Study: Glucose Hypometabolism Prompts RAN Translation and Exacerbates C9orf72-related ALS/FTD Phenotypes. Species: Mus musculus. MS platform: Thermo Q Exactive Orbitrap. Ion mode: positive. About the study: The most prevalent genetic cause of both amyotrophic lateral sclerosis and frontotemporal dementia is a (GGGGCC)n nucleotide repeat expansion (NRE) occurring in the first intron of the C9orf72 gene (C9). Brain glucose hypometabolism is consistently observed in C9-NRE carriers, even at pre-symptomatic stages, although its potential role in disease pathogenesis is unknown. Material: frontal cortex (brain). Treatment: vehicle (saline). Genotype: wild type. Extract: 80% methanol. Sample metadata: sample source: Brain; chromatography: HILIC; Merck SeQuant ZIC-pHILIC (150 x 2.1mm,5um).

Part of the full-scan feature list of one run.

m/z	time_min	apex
225.167	5.42	8.1e4
158.043	5.42	6.6e4
643.403	5.42	6.6e4
448.073	5.42	4.7e4
907.559	5.42	4.0e4
173.128	5.42	3.4e4
119.035	5.44	1.1e5
129.102	5.44	9.5e4
523.669	5.44	6.3e4
611.051	5.44	5.6e4
301.138	5.44	5.3e4
253.127	5.44	5.3e4
536.163	5.44	5.2e4
176.106	5.44	5.0e4
625.726	5.44	4.6e4
145.097	5.44	3.9e4
83.057	5.44	3.3e4
178.085	5.44	3.1e4
211.180	5.44	3.1e4
581.701	5.46	8.1e4
222.148	5.46	5.7e4
371.079	5.46	5.4e4
168.945	5.46	4.2e4
373.079	5.46	3.9e4
162.076	5.46	3.4e4
224.127	5.46	3.0e4
215.138	5.46	2.9e4
134.071	5.46	2.7e4
128.953	5.48	3.2e5
381.161	5.48	2.2e5
270.153	5.48	9.4e4
136.051	5.48	6.6e4
274.164	5.48	5.3e4
136.078	5.48	4.8e4
239.009	5.48	3.8e4
732.458	5.48	3.6e4
640.401	5.48	3.4e4
136.067	5.50	3.7e5
136.111	5.50	2.5e5
136.069	5.50	1.3e5
